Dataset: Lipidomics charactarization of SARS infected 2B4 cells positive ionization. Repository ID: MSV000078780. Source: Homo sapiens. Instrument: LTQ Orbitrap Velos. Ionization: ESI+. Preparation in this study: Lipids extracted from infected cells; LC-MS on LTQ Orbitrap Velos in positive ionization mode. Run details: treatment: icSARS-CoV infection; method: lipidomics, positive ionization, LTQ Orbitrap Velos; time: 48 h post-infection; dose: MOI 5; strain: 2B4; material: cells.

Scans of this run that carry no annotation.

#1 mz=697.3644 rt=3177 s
305.312	20
311.265	6
323.300	100
339.994	22
573.521	2
585.432	8
641.520	84
678.888	3
680.237	76

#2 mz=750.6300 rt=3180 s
183.998	100
184.997	28
186.001	11
359.238	3
361.244	5
364.241	32
365.242	2
387.267	15
390.258	18
392.272	9
609.628	5
732.580	11

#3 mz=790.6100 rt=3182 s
184.036	30
185.020	7
186.079	3
605.628	100
606.535	2
649.601	12
731.587	2
747.582	3

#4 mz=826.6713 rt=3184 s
184.040	100
184.988	10
627.600	59
641.692	3
646.685	6
664.746	3
683.617	2
684.759	3
685.677	20
766.663	4
767.626	8
783.616	11
784.675	2
808.733	42

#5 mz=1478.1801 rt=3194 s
690.737	3
703.679	6
704.660	21
706.580	24
718.706	72
719.523	6
720.744	10
730.567	8
732.696	38
733.622	9
734.669	18
744.703	17
745.570	10
746.664	71
747.770	4
748.741	11
758.705	12
760.632	100
772.802	36
773.830	4
774.876	58
775.800	9
786.756	8
788.834	10
831.996	3
887.775	3
901.816	3
915.621	8
929.246	6
943.738	13
955.512	3
957.818	6
958.739	14
1118.307	3
1342.074	5
1419.255	24

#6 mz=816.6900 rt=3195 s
184.035	100
185.025	21
186.046	9
757.604	5
797.753	18
798.767	10

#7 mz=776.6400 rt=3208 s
184.043	100
185.034	25
186.018	8
385.293	4
392.316	10
652.655	25

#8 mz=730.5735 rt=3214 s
339.295	23
364.281	5
392.327	100
712.634	13

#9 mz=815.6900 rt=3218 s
184.038	100
185.040	24
186.027	7
796.789	10
797.785	23

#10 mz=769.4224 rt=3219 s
184.035	40
185.021	4
392.292	6
393.301	3
395.417	65
627.593	14
628.609	74
709.574	35
710.579	18
725.577	6
726.537	3
750.799	3
752.404	100

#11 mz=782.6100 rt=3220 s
93.070	2
95.086	4
109.101	2
119.085	2
121.101	3
135.117	2
146.982	15
184.073	100
203.179	2
252.268	17
264.268	95
282.279	7
322.347	2
323.350	3
337.274	6
356.352	3
361.273	4
362.277	7
363.280	4
393.336	7
420.323	2
421.327	4
422.330	3
577.518	6
590.585	2
599.501	12
602.586	10
604.602	5
620.596	2

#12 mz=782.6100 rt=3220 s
184.030	11
264.270	5
356.377	3
361.296	6
362.300	9
363.311	4
390.313	12
392.332	3
393.352	7
420.376	28
421.371	42
422.343	20
446.394	10
590.664	6
599.582	8
602.656	100
603.384	4
604.688	11
620.656	43
641.669	19
723.568	41
763.652	5
764.669	14

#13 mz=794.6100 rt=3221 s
184.019	100
264.208	3
378.250	4
389.297	3
406.313	8
417.375	2
508.376	2
523.519	4
526.374	3
611.526	3
613.646	5
614.623	5
639.671	6
653.582	78
654.222	3
735.592	55
776.731	4

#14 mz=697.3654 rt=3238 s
305.294	15
311.258	12
312.353	2
323.286	100
323.930	3
340.009	23
473.416	4
529.465	4
573.529	8
623.600	2
641.521	36
678.876	6
680.169	97
680.938	3

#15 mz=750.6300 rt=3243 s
125.000	5
184.073	100
185.077	25
186.078	10

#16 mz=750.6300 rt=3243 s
184.013	100
185.002	29
186.011	10
359.242	4
361.234	6
364.261	43
365.337	2
387.275	20
390.280	24
392.290	13
609.582	4
626.616	11
707.549	3
732.565	12

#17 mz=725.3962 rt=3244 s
333.340	25
339.998	20
351.349	100
361.274	13
362.268	12
364.268	46
365.277	31
600.553	3
601.559	2
666.541	8
669.560	5
681.555	5
682.553	4
706.588	5
707.737	22
708.434	40

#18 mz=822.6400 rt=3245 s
184.020	100
184.926	7
523.576	5
549.564	9
551.539	13
554.418	3
577.633	2
637.608	6
639.577	4
642.689	5
681.640	94
682.686	2
762.619	5
763.633	88
764.712	7
779.632	31
780.656	4
804.715	3
805.816	2

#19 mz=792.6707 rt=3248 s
184.073	43
252.268	11
264.268	100
282.279	11
614.623	4

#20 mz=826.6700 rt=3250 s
184.023	100
184.970	10
627.607	49
641.574	3
643.730	2
685.685	19
766.610	5
767.598	11
783.546	2
808.741	5
826.661	5

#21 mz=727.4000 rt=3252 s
333.336	25
334.332	12
335.415	15
339.991	11
340.971	8
342.010	15
351.342	93
352.362	40
353.350	54
364.267	8
365.225	6
586.663	2
667.643	5
668.549	10
683.598	3
684.588	4
708.872	5
710.321	100
711.046	2

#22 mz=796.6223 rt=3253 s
184.045	58
184.947	4
264.268	2
265.281	2
591.672	2
613.654	5
614.672	3
615.821	6
616.688	4
655.663	39
736.688	10
737.624	100
738.267	4
753.612	4
796.621	3

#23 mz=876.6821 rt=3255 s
184.027	100
577.556	13
592.559	3
603.558	5
691.755	4
693.679	2
735.697	18
745.684	4
794.737	5
808.680	2
817.600	3
858.670	3

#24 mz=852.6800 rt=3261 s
184.018	100
184.970	11
551.685	3
579.633	4
653.643	9
709.723	3
710.781	7
711.684	58
721.654	8
770.685	9
784.830	2
792.655	8
793.728	8
794.700	3
834.630	4
835.574	10

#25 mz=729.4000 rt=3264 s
184.167	5
238.283	3
334.415	15
335.382	25
337.402	14
338.337	6
339.375	15
340.285	17
341.037	4
342.041	16
343.045	8
344.243	3
351.428	41
352.406	56
353.422	100
354.357	9
364.361	7
365.322	4
390.310	78
391.307	55
392.294	41
393.302	40
545.481	5
588.626	4
605.624	7
631.658	9
669.509	24
670.572	14
673.568	3
685.666	8
686.685	11
694.561	3
710.748	9
711.704	54
712.464	83
713.366	4

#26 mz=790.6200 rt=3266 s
184.056	64
185.058	13
186.065	6
605.631	100
649.592	10
731.649	3
747.548	4
772.752	4

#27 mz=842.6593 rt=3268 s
184.010	100
184.840	4
505.340	3
657.627	11
782.676	4
783.608	10
825.705	2

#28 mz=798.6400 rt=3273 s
184.024	100
185.011	6
459.299	9
460.290	9
613.658	7
636.676	3
656.644	2
657.634	50
737.621	3
738.648	53
739.623	62
740.596	3
755.570	18
756.574	3
763.481	9
780.661	5
781.649	3

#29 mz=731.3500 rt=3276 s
184.014	43
184.985	5
312.309	3
339.297	22
340.283	20
364.281	11
365.344	6
392.315	100
393.299	64
463.368	6
585.655	2
607.582	7
611.633	3
633.661	24
671.645	4
672.545	2
675.625	8
712.662	36
713.616	50
714.498	4

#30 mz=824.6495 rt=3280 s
184.016	100
185.045	3
551.555	6
625.651	3
639.603	4
643.759	4
644.741	2
661.803	2
682.631	3
683.643	32
764.648	13
765.683	14
780.670	5
781.702	3
806.749	3

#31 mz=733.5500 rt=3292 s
184.014	100
185.001	17
393.377	3
394.285	4
591.627	3
592.593	35
715.666	3

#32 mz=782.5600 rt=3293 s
184.034	27
294.295	2
363.302	18
390.329	5
391.352	33
392.317	81
393.327	6
394.323	2
420.355	66
421.351	7
422.365	4
446.339	3
599.575	20
602.646	12
620.735	5
627.583	3
641.647	45
722.729	3
723.567	100
724.250	4
764.673	21

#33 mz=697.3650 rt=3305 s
305.288	16
311.219	14
312.301	7
323.294	100
339.998	23
473.390	2
529.428	3
551.577	3
573.552	10
585.450	3
599.567	4
623.565	4
641.608	33
679.630	58
680.412	59

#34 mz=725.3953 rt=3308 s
333.322	26
339.999	22
351.327	100
364.316	3
708.323	56

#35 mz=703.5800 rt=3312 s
184.005	100
339.272	11
340.285	14
364.264	45
365.262	43
685.617	27

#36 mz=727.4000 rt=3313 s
334.369	13
335.417	11
340.020	17
341.063	10
342.028	16
351.382	100
353.421	56
363.328	6
364.298	11
365.282	12
390.286	2
454.289	3
569.097	3
586.611	3
667.607	5
668.624	15
671.555	2
683.454	2
708.648	7
709.846	30
710.492	76

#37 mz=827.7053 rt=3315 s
184.050	100
185.030	4
628.615	6
684.681	3
685.694	8
686.688	35
809.779	16

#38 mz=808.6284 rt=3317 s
184.018	15
294.299	3
392.286	100
392.890	5
417.339	53
420.330	3
421.337	3
446.375	6
537.634	2
625.657	4
628.661	12
646.665	6
667.673	21
749.591	20
790.672	17

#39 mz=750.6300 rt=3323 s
184.073	100
185.077	26
186.077	11
371.047	3

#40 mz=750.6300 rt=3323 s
184.026	70
184.992	24
186.048	8
359.244	11
361.265	18
364.254	100
365.188	8
366.323	3
371.000	9
372.020	3
386.308	3
387.285	50
390.292	67
392.300	32
510.393	2
609.574	27
626.619	14
707.533	5
732.574	35
733.387	2
